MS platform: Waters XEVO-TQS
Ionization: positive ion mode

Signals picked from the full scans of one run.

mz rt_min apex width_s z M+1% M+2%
508.424 7.28 9.0e5 41 - - -
297.434 7.28 8.4e5 41 - - -
545.871 7.28 7.9e5 47 - - -
139.497 7.33 5.4e6 28 - - -
140.393 7.33 4.0e6 35 - - -
97.881 7.33 3.4e6 22 - - -
98.074 7.33 3.4e6 16 - - -
157.743 7.33 3.3e6 19 - - -
139.113 7.33 2.4e6 38 - - -
157.679 7.33 2.2e6 41 - - -
298.138 7.33 1.5e6 28 - - -
140.777 7.33 1.2e6 44 - - -
255.886 7.33 1.2e6 22 - - -
298.202 7.33 1.2e6 35 - - -
256.718 7.33 9.4e5 35 - - -
181.687 7.33 9.1e5 28 - - -
214.274 7.33 6.9e5 16 - - -
98.266 7.39 2.2e6 19 - - -
138.985 7.39 2.2e6 28 - - -
141.033 7.39 1.6e6 25 - - -
255.822 7.39 1.4e6 41 - - -
199.293 7.39 1.3e6 19 - - -
214.210 7.39 1.2e6 22 - - -
492.742 7.39 1.2e6 101 - - -
218.947 7.39 1.1e6 19 - - -
150.253 7.39 1.0e6 47 - - -
164.145 7.39 7.9e5 28 - - -
164.017 7.39 7.6e5 28 - - -
218.883 7.39 7.4e5 22 - - -
150.317 7.39 7.1e5 25 - - -
395.634 7.39 6.6e5 22 - - -
138.664 7.44 2.2e6 32 - - -
297.690 7.44 1.7e6 28 - - -
213.890 7.44 1.6e6 28 - - -
199.613 7.44 1.6e6 47 - - -
256.655 7.44 1.6e6 22 - - -
297.498 7.44 1.5e6 35 - - -
422.456 7.44 1.5e6 16 - - -
181.879 7.44 1.5e6 28 - - -
297.946 7.44 1.5e6 25 - - -
255.950 7.44 1.4e6 44 - - -
158.383 7.44 1.4e6 25 - - -
199.357 7.44 1.2e6 47 - - -
256.142 7.44 1.1e6 41 - - -
298.330 7.44 7.4e5 32 - - -
118.753 7.44 7.0e5 44 - - -
466.049 7.49 2.2e6 22 - - -
98.330 7.49 1.2e6 25 - - -
181.815 7.49 1.2e6 32 - - -
179.703 7.49 1.0e6 16 - - -
563.794 7.49 1.0e6 28 - - -
119.265 7.49 9.6e5 35 - - -
303.772 7.49 8.2e5 28 - - -
297.754 7.54 1.5e6 35 - - -
564.370 7.54 9.8e5 19 - - -
179.959 7.54 8.6e5 28 - - -
181.495 7.60 1.6e6 41 - - -
163.889 7.60 1.1e6 32 - - -
303.836 7.60 8.4e5 16 - - -
333.091 7.65 9.9e5 35 - - -
395.762 7.65 9.0e5 25 - - -
144.939 7.70 1.1e6 38 - - -
508.360 7.70 9.9e5 54 - - -
256.014 7.70 9.8e5 16 - - -
466.177 7.70 9.5e5 19 - - -
492.998 7.70 9.2e5 19 - - -
465.793 7.70 9.1e5 57 - - -
510.089 7.75 8.1e5 28 - - -
150.189 7.75 7.6e5 28 - - -
278.677 7.75 6.2e5 57 - - -
332.131 7.81 1.8e6 35 - - -
563.922 7.81 8.3e5 25 - - -
509.001 7.81 7.4e5 22 - - -
396.338 7.81 7.4e5 28 - - -
422.264 7.86 2.5e6 25 - - -
422.200 7.86 1.6e6 28 - - -
563.730 7.86 8.5e5 25 - - -
432.570 7.86 8.1e5 19 - - -
427.513 7.86 7.7e5 19 - - -
421.560 7.91 7.4e5 25 - - -
370.860 7.91 5.7e5 19 - - -
414.774 7.91 5.3e5 25 - - -
394.546 7.97 7.1e5 28 - - -
395.890 7.97 4.6e5 13 - - -
394.674 8.02 1.3e6 19 - - -
615.513 8.02 1.1e6 16 - - -
508.808 8.02 9.5e5 47 - - -
564.306 8.02 7.6e5 44 - - -
465.664 8.07 1.3e6 28 - - -
427.577 8.07 7.9e5 92 - - -
509.257 8.07 5.9e5 16 - - -
489.861 8.12 7.9e5 25 - - -
493.190 8.12 7.7e5 35 - - -
162.097 8.18 9.1e5 35 - - -
427.385 8.18 7.5e5 22 - - -
466.625 8.23 1.1e6 32 - - -
466.305 8.23 1.0e6 57 - - -
428.281 8.28 1.7e6 19 - - -
508.488 8.28 1.0e6 44 - - -
443.196 8.28 9.5e5 28 - - -
331.811 8.28 9.2e5 25 - - -
149.996 8.33 8.0e5 22 - - -
395.698 8.33 7.3e5 51 - - -
303.964 8.39 1.0e6 16 - - -
493.446 8.39 7.7e5 38 - - -
563.858 8.39 4.8e5 25 - - -
507.464 8.44 2.8e6 16 - - -
492.806 8.44 1.1e6 28 - - -
563.730 8.44 1.0e6 47 - - -
179.190 8.44 8.8e5 22 - - -
476.099 8.44 8.6e5 32 - - -
492.614 8.44 8.4e5 28 - - -
509.065 8.44 6.9e5 28 - - -
395.506 8.49 1.4e6 32 - - -
493.318 8.49 1.1e6 57 - - -
395.570 8.49 5.4e5 44 - - -
465.729 8.55 1.1e6 47 - - -
161.905 8.55 1.0e6 41 - - -
520.010 8.55 8.4e5 16 - - -
563.986 8.55 6.6e5 16 - - -
422.520 8.60 1.1e6 47 - - -
421.816 8.60 1.1e6 25 - - -
158.063 8.60 5.0e5 19 - - -
421.688 8.65 1.0e6 152 - - -
178.678 8.65 8.7e5 38 - - -
161.584 8.65 8.3e5 19 - - -
178.998 8.65 8.3e5 95 - - -
563.922 8.65 7.0e5 47 - - -
565.074 8.65 4.8e5 19 - - -
537.357 8.70 1.1e6 25 - - -
161.649 8.70 8.0e5 44 - - -
492.742 8.70 7.6e5 35 - - -
428.089 8.76 1.1e6 16 - - -
493.062 8.76 9.6e5 57 - - -
358.761 8.76 5.1e5 19 - - -
536.973 8.81 6.8e5 28 - - -
508.937 8.81 6.6e5 25 - - -
492.934 8.81 5.4e5 13 - - -
371.308 8.86 9.4e5 28 - - -
422.584 8.86 6.1e5 22 - - -
179.254 8.86 5.5e5 19 - - -
429.625 8.91 9.9e5 28 - - -
162.225 8.91 6.3e5 38 - - -
563.858 8.97 1.0e6 16 - - -
529.740 9.02 3.8e5 32 - - -
422.456 9.07 6.8e5 28 - - -
672.289 9.07 6.1e5 19 - - -
514.762 9.07 4.0e5 22 - - -
348.071 9.13 9.8e5 57 - - -
618.714 9.13 6.8e5 28 - - -
279.317 9.13 6.6e5 54 - - -
521.035 9.13 5.0e5 22 - - -
123.939 9.13 4.3e5 13 - - -
493.382 9.18 8.3e5 32 - - -
492.550 9.18 7.7e5 28 - - -
164.081 9.18 6.8e5 32 - - -
493.126 9.23 1.6e6 32 - - -
508.488 9.23 1.1e6 9 - - -
331.747 9.23 8.0e5 22 - - -
304.604 9.23 6.8e5 44 - - -
490.885 9.23 6.8e5 32 - - -
508.360 9.28 8.8e5 60 - - -
465.793 9.28 8.6e5 28 - - -
161.584 9.28 6.7e5 22 - - -
358.697 9.28 6.6e5 19 - - -
161.713 9.28 4.9e5 32 - - -
179.062 9.34 1.1e6 25 - - -
563.986 9.34 7.7e5 25 - - -
427.769 9.34 6.8e5 63 - - -
145.003 9.34 5.9e5 35 - - -
444.028 9.39 8.3e5 25 - - -
278.933 9.39 6.7e5 57 - - -
161.905 9.39 5.6e5 41 - - -
466.561 9.44 1.3e6 28 - - -
305.244 9.44 8.8e5 22 - - -
145.131 9.44 8.2e5 70 - - -
427.513 9.44 6.8e5 51 - - -
391.025 9.44 5.3e5 25 - - -
304.284 9.49 1.4e6 51 - - -
428.217 9.49 1.3e6 25 - - -
427.705 9.49 7.8e5 19 - - -
519.946 9.49 7.7e5 66 - - -
278.805 9.49 7.1e5 44 - - -
119.137 9.49 5.6e5 32 - - -
422.392 9.55 1.4e6 16 - - -
492.678 9.55 9.8e5 38 - - -
358.890 9.55 6.1e5 25 - - -
432.314 9.55 5.3e5 19 - - -
564.114 9.60 1.5e6 28 - - -
178.870 9.60 1.0e6 25 - - -
564.242 9.60 7.9e5 85 - - -
395.826 9.60 7.8e5 28 - - -
493.190 9.60 6.2e5 38 - - -
423.032 9.60 5.0e5 32 - - -
508.424 9.65 1.2e6 32 - - -
520.651 9.65 7.9e5 22 - - -
529.996 9.65 7.4e5 35 - - -
506.120 9.65 6.5e5 25 - - -
144.747 9.65 5.4e5 51 - - -
396.018 9.65 5.4e5 51 - - -
520.267 9.65 5.1e5 32 - - -
521.227 9.65 4.7e5 28 - - -
178.742 9.71 9.5e5 70 - - -
422.712 9.71 8.3e5 25 - - -
162.225 9.71 6.1e5 13 - - -
475.971 9.71 3.6e5 35 - - -
504.904 9.76 6.7e5 25 - - -
457.023 9.81 4.1e5 19 - - -
179.190 9.86 1.2e6 76 - - -
140.073 9.86 1.2e6 38 - - -
161.713 9.86 9.7e5 16 - - -
179.062 9.86 6.8e5 51 - - -
564.434 9.86 5.0e5 60 - - -
492.998 9.92 1.1e6 57 - - -
422.456 9.92 9.6e5 41 - - -
394.610 9.92 9.0e5 16 - - -
118.497 9.92 6.3e5 47 - - -
179.318 9.92 6.0e5 22 - - -
504.840 9.92 5.8e5 28 - - -
507.272 9.92 4.5e5 19 - - -
466.241 9.97 1.8e6 19 - - -
465.729 9.97 8.9e5 54 - - -
161.841 9.97 5.9e5 35 - - -
633.244 9.97 3.6e5 25 - - -
396.210 10.02 5.1e5 16 - - -
466.497 10.02 4.6e5 22 - - -
279.381 10.08 9.7e5 25 - - -
394.546 10.08 5.8e5 35 - - -
490.949 10.08 5.2e5 35 - - -
333.091 10.08 4.8e5 25 - - -
162.033 10.13 1.1e6 44 - - -
178.806 10.13 7.5e5 123 - - -
457.343 10.13 6.3e5 35 - - -
564.114 10.13 5.9e5 25 - - -
514.762 10.13 4.8e5 35 - - -
162.161 10.18 9.6e5 54 - - -
508.360 10.18 8.3e5 85 - - -
180.919 10.18 6.8e5 25 - - -
493.446 10.18 6.6e5 19 - - -
179.126 10.18 5.0e5 19 - - -
180.983 10.23 1.3e6 16 - - -
423.160 10.23 8.5e5 32 - - -
584.149 10.23 6.8e5 22 - - -
428.153 10.23 4.9e5 16 - - -
465.985 10.29 7.4e5 41 - - -
508.808 10.29 7.4e5 32 - - -
428.217 10.29 6.7e5 13 - - -
421.560 10.29 5.8e5 22 - - -
304.540 10.34 2.7e6 13 - - -
303.708 10.34 1.1e6 47 - - -
427.833 10.34 1.0e6 22 - - -
422.584 10.34 5.0e5 19 - - -
427.897 10.34 4.6e5 44 - - -
140.009 10.39 1.3e6 28 - - -
178.934 10.39 1.1e6 38 - - -
180.855 10.39 7.6e5 66 - - -
492.678 10.44 7.6e5 22 - - -
492.550 10.44 6.6e5 19 - - -
179.318 10.44 5.6e5 25 - - -
279.061 10.50 1.7e6 13 - - -
465.793 10.50 8.4e5 38 - - -
493.126 10.50 5.8e5 35 - - -
537.229 10.50 4.8e5 28 - - -
394.930 10.55 1.5e6 63 - - -
421.880 10.55 1.4e6 44 - - -
140.073 10.55 6.4e5 22 - - -
371.180 10.55 5.6e5 22 - - -
508.488 10.60 6.8e5 22 - - -
427.641 10.60 6.8e5 70 - - -
332.963 10.66 9.0e5 22 - - -
358.825 10.66 7.3e5 25 - - -
304.860 10.66 5.5e5 54 - - -
427.833 10.66 4.5e5 44 - - -
493.510 10.71 2.1e6 22 - - -
507.656 10.71 1.7e6 35 - - -
333.347 10.71 1.3e6 60 - - -
279.125 10.71 1.2e6 60 - - -
358.890 10.71 6.8e5 28 - - -
304.668 10.71 5.4e5 22 - - -
161.649 10.71 5.3e5 25 - - -
278.997 10.76 1.1e6 25 - - -
333.539 10.76 9.0e5 92 - - -
180.919 10.76 8.4e5 16 - - -
178.678 10.76 7.9e5 32 - - -
144.875 10.76 7.1e5 35 - - -
179.126 10.76 4.0e5 25 - - -
304.028 10.81 3.5e6 22 - - -
395.442 10.81 1.4e6 25 - - -
520.651 10.81 8.7e5 32 - - -
422.392 10.87 1.6e6 19 - - -
427.705 10.87 1.2e6 28 - - -
508.232 10.87 1.1e6 32 - - -
395.506 10.87 8.6e5 76 - - -
493.382 10.87 7.5e5 79 - - -
493.318 10.87 5.8e5 19 - - -
432.762 10.92 1.2e6 22 - - -
408.245 10.92 7.9e5 25 - - -
465.664 10.92 7.3e5 35 - - -
465.601 10.92 4.0e5 16 - - -
422.328 10.97 1.7e6 25 - - -
508.808 10.97 6.6e5 32 - - -
180.983 10.97 5.5e5 47 - - -
475.842 10.97 5.3e5 16 - - -
279.253 11.02 1.1e6 19 - - -
564.306 11.02 1.0e6 41 - - -
333.283 11.02 9.6e5 73 - - -
333.411 11.02 9.2e5 28 - - -
427.961 11.02 8.6e5 25 - - -
564.114 11.02 8.3e5 16 - - -
304.924 11.02 8.1e5 44 - - -
466.369 11.02 7.2e5 16 - - -
564.178 11.02 7.0e5 25 - - -
305.436 11.02 6.4e5 32 - - -
304.796 11.02 5.6e5 35 - - -
428.921 11.02 4.0e5 16 - - -
501.191 11.02 3.3e5 35 - - -
304.988 11.08 7.2e5 70 - - -
305.116 11.08 7.1e5 63 - - -
493.126 11.08 5.6e5 25 - - -
507.272 11.13 8.8e5 28 - - -
305.180 11.13 7.9e5 63 - - -
162.033 11.13 6.2e5 28 - - -
521.099 11.13 5.9e5 19 - - -
278.805 11.18 1.3e6 108 - - -
466.305 11.24 9.6e5 127 - - -
395.698 11.24 8.4e5 19 - - -
278.613 11.24 6.9e5 70 - - -
118.497 11.24 6.1e5 41 - - -
456.959 11.24 5.8e5 28 - - -
514.954 11.24 5.8e5 47 - - -
520.202 11.24 5.5e5 16 - - -
304.220 11.29 2.4e6 171 - - -
161.649 11.29 1.2e6 25 - - -
139.689 11.29 7.3e5 35 - - -
161.905 11.34 1.2e6 19 - - -
161.841 11.34 8.6e5 73 - - -
178.998 11.34 7.5e5 92 - - -
520.267 11.34 6.3e5 32 - - -
423.352 11.34 6.1e5 32 - - -
429.881 11.39 9.2e5 25 - - -
161.777 11.39 9.0e5 54 - - -
465.921 11.39 8.9e5 32 - - -
493.254 11.39 8.7e5 38 - - -
427.769 11.39 7.7e5 70 - - -
394.610 11.45 1.2e6 44 - - -
305.500 11.45 9.6e5 54 - - -
119.201 11.45 6.6e5 32 - - -
358.697 11.45 6.1e5 22 - - -
333.603 11.50 1.0e6 111 - - -
161.713 11.50 8.6e5 25 - - -
466.049 11.50 7.9e5 28 - - -
139.881 11.50 6.9e5 44 - - -
505.736 11.50 6.1e5 51 - - -
305.244 11.55 8.8e5 32 - - -
180.727 11.55 7.7e5 35 - - -
396.082 11.55 7.5e5 35 - - -
449.021 11.55 6.2e5 28 - - -
563.986 11.60 8.4e5 25 - - -
422.456 11.60 6.6e5 85 - - -
119.009 11.60 5.8e5 16 - - -
421.560 11.60 5.3e5 44 - - -
178.870 11.60 5.2e5 35 - - -
161.969 11.66 7.4e5 70 - - -
519.882 11.66 7.1e5 41 - - -
465.793 11.66 4.6e5 51 - - -
524.875 11.66 3.5e5 28 - - -
303.772 11.71 1.5e6 25 - - -
181.047 11.71 8.4e5 54 - - -
491.205 11.71 8.1e5 28 - - -
529.868 11.71 5.4e5 22 - - -
145.195 11.71 4.6e5 32 - - -
304.668 11.76 1.0e6 76 - - -
178.934 11.76 8.1e5 73 - - -
508.360 11.76 6.9e5 22 - - -
490.693 11.76 6.6e5 35 - - -
360.298 11.76 5.5e5 22 - - -
144.811 11.76 5.4e5 28 - - -
508.937 11.76 4.9e5 32 - - -
492.870 11.82 9.6e5 38 - - -
493.190 11.82 8.2e5 60 - - -
423.416 11.82 6.5e5 22 - - -
456.703 11.82 4.6e5 22 - - -
493.446 11.82 4.6e5 38 - - -
118.433 11.87 2.1e6 16 - - -
421.816 11.87 1.1e6 25 - - -
279.317 11.87 8.6e5 41 - - -
427.897 11.87 5.7e5 76 - - -
305.564 11.92 5.8e5 28 - - -
465.921 11.92 5.2e5 19 - - -
304.860 11.97 1.1e6 28 - - -
279.189 11.97 9.4e5 32 - - -
179.062 11.97 7.0e5 35 - - -
358.890 11.97 5.9e5 38 - - -
537.229 11.97 4.1e5 25 - - -
492.998 12.03 1.4e6 16 - - -
150.125 12.03 5.9e5 28 - - -
456.895 12.03 5.3e5 16 - - -
432.954 12.08 8.3e5 57 - - -
331.683 12.08 8.0e5 32 - - -
466.369 12.08 7.1e5 70 - - -
